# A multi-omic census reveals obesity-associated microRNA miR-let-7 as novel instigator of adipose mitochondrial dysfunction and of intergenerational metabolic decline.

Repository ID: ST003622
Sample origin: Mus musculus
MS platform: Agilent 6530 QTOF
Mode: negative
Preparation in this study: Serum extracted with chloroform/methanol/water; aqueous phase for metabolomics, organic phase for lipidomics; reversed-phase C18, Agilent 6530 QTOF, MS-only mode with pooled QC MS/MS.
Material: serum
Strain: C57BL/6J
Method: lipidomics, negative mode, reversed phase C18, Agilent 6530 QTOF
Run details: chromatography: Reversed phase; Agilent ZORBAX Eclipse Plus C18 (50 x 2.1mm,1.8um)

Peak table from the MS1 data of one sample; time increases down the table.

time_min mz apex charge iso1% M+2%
11.98 745.014 1.4e3 - - -
11.98 248.961 2.9e3 - - -
11.98 150.999 1.5e3 - - -
11.98 325.182 1.2e3 - - -
11.98 636.012 1.2e3 - - -
12.00 711.018 1.3e3 - - -
12.00 962.040 1.1e3 - - -
12.00 202.033 1.0e3 - - -
12.01 663.034 1.6e3 - - -
12.01 865.022 1.4e3 - - -
12.01 234.977 1.2e3 - - -
12.02 301.005 1.3e3 - - -
12.02 441.253 1.1e3 - - -
12.02 233.027 1.1e3 - - -
12.02 396.988 1.0e3 - - -
12.03 888.998 1.1e3 - - -
12.03 547.013 1.1e3 - - -
12.04 551.218 1.7e3 - - -
12.04 529.011 1.7e3 - - -
12.05 341.110 2.2e3 - - -
12.05 687.004 1.5e3 - - -
12.05 449.013 1.5e3 - - -
12.05 270.089 1.2e3 - - -
12.05 489.287 1.2e3 - - -
12.06 356.964 1.7e3 - - -
12.06 297.084 1.6e3 - - -
12.06 717.033 1.5e3 - - -
12.06 271.086 1.2e3 - - -
12.06 636.017 1.2e3 - - -
12.07 100.997 2.1e3 - - -
12.07 101.019 1.6e3 - - -
12.07 376.100 1.6e3 - - -
12.08 374.996 1.9e3 - - -
12.08 301.011 1.4e3 - - -
12.08 483.140 1.0e3 - - -
12.09 170.009 1.2e3 - - -
12.09 401.131 1.2e3 - - -
12.10 511.017 1.9e3 - - -
12.10 1079.982 1.5e3 - - -
12.10 478.989 1.4e3 - - -
12.10 888.990 1.1e3 - - -
12.11 225.022 2.1e3 - - -
12.11 421.155 1.2e3 - - -
12.12 283.029 3.0e3 - - -
12.12 529.008 1.9e3 - - -
12.12 1125.042 1.0e3 - - -
12.12 850.997 1.0e3 - - -
12.13 159.077 2.5e3 - - -
12.13 203.030 1.8e3 - - -
12.13 403.119 1.3e3 - - -
12.13 363.246 1.1e3 - - -
12.14 265.147 2.4e3 - - -
12.14 221.001 1.2e3 - - -
12.15 553.032 1.9e3 - - -
12.15 449.013 1.8e3 - - -
12.16 146.970 1.4e3 - - -
12.16 821.006 1.2e3 - - -
12.16 353.209 1.1e3 - - -
12.17 635.032 1.6e3 - - -
12.17 799.028 1.1e3 - - -
12.17 179.057 1.1e3 - - -
12.17 739.012 1.0e3 - - -
12.17 155.001 2.9e3 - - -
12.17 984.999 1.1e3 - - -
12.18 155.028 2.0e3 - - -
12.18 219.007 1.6e3 - - -
12.18 997.008 1.3e3 - - -
12.18 261.136 1.2e3 - - -
12.19 240.979 1.8e3 - - -
12.19 301.007 1.5e3 - - -
12.19 745.024 1.4e3 - - -
12.19 383.008 1.4e3 - - -
12.19 373.202 1.3e3 - - -
12.19 233.031 1.2e3 - - -
12.19 456.026 1.1e3 - - -
12.20 101.001 2.2e3 - - -
12.20 523.002 2.0e3 - - -
12.20 636.018 1.4e3 - - -
12.20 337.231 1.3e3 - - -
12.20 192.960 1.2e3 - - -
12.21 827.010 1.2e3 - - -
12.21 486.990 1.2e3 - - -
12.21 990.997 1.1e3 - - -
12.21 512.351 1.1e3 - - -
12.22 447.021 2.7e3 - - -
12.22 238.998 1.4e3 - - -
12.22 415.305 1.3e3 - - -
12.22 198.043 1.2e3 - - -
12.22 483.133 1.1e3 - - -
12.23 225.024 2.0e3 - - -
12.23 311.169 1.7e3 - - -
12.23 353.205 1.4e3 - - -
12.23 1030.990 1.1e3 - - -
12.24 159.076 2.6e3 - - -
12.24 303.001 1.4e3 - - -
12.24 241.093 1.4e3 - - -
12.24 181.068 1.2e3 - - -
12.24 363.250 1.1e3 - - -
12.24 627.216 1.0e3 - - -
12.25 482.151 1.4e3 - - -
12.25 889.000 1.2e3 - - -
12.25 396.985 1.1e3 - - -
12.25 859.015 1.1e3 - - -
12.25 594.977 1.0e3 - - -
12.26 341.109 2.0e3 - - -
12.26 449.012 1.4e3 - - -
12.26 865.028 1.3e3 - - -
12.27 225.996 1.5e3 - - -
12.27 560.992 1.4e3 - - -
12.27 422.994 1.4e3 - - -
12.27 285.028 1.2e3 - - -
12.27 896.992 1.2e3 - - -
12.27 359.182 1.1e3 - - -
12.27 270.092 1.1e3 - - -
12.27 269.240 1.1e3 - - -
12.28 775.008 1.3e3 - - -
12.28 814.992 1.3e3 - - -
12.28 227.201 1.3e3 - - -
12.28 219.004 1.1e3 - - -
12.28 1094.980 1.1e3 - - -
12.28 644.979 1.0e3 - - -
12.29 309.173 1.8e3 - - -
12.29 777.013 1.7e3 - - -
12.29 446.202 1.5e3 - - -
12.29 949.006 1.3e3 - - -
12.29 793.013 1.3e3 - - -
12.29 538.024 1.2e3 - - -
12.29 921.027 1.2e3 - - -
12.29 726.977 1.1e3 - - -
12.29 702.027 1.0e3 - - -
12.30 101.002 2.3e3 - - -
12.30 374.990 1.7e3 - - -
12.30 449.007 1.6e3 - - -
12.31 225.023 2.0e3 - - -
12.31 240.982 1.8e3 - - -
12.31 311.166 1.6e3 - - -
12.31 732.998 1.3e3 - - -
12.31 142.115 1.3e3 - - -
12.31 301.009 1.2e3 - - -
12.31 1031.004 1.1e3 1 65 -
12.31 385.000 1.1e3 - - -
12.32 202.030 1.3e3 - - -
12.32 718.016 1.2e3 - - -
12.33 467.005 1.1e3 - - -
12.33 221.005 1.1e3 - - -
12.34 203.031 1.9e3 - - -
12.34 212.100 1.4e3 - - -
12.34 745.013 1.3e3 - - -
12.35 374.995 1.9e3 - - -
12.35 814.987 1.2e3 - - -
12.35 875.009 1.2e3 - - -
12.36 225.021 2.0e3 - - -
12.36 102.934 1.4e3 - - -
12.36 465.015 1.4e3 - - -
12.37 529.010 1.8e3 - - -
12.37 221.000 1.5e3 - - -
12.37 629.018 1.3e3 - - -
12.38 217.122 2.1e3 - - -
12.38 865.022 1.4e3 - - -
12.38 297.082 1.4e3 - - -
12.39 341.112 1.8e3 - - -
12.39 353.209 1.2e3 - - -
12.39 620.025 1.1e3 - - -
12.39 234.974 1.1e3 - - -
12.40 421.158 1.4e3 - - -
12.40 827.021 1.1e3 - - -
12.40 448.029 1.1e3 - - -
12.41 693.001 1.5e3 - - -
12.41 464.134 1.5e3 - - -
12.41 769.002 1.4e3 - - -
12.41 691.999 1.1e3 - - -
12.41 113.071 2.9e3 - - -
12.41 551.217 2.0e3 - - -
12.41 240.979 1.9e3 - - -
12.41 303.001 1.1e3 - - -
12.41 128.035 1.1e3 - - -
12.41 859.007 1.1e3 - - -
12.42 389.287 1.4e3 - - -
12.42 233.031 1.2e3 - - -
12.43 181.068 1.3e3 - - -
12.43 483.133 1.1e3 - - -
12.43 340.119 1.1e3 - - -
12.43 465.992 1.0e3 - - -
12.44 680.985 1.0e3 - - -
12.45 100.998 2.0e3 - - -
12.45 568.995 1.2e3 - - -
12.45 581.391 1.1e3 - - -
12.45 902.994 1.1e3 - - -
12.46 352.213 1.5e3 - - -
12.46 226.981 1.2e3 - - -
12.46 1060.998 1.1e3 1 91 -
12.46 1031.015 1.0e3 - - -
12.46 274.963 1.4e3 - - -
12.47 253.032 2.2e3 - - -
12.47 192.958 1.1e3 - - -
12.47 155.078 1.0e3 - - -
12.48 359.185 1.2e3 - - -
12.48 182.989 1.2e3 - - -
12.48 739.011 1.1e3 - - -
12.48 99.007 1.1e3 - - -
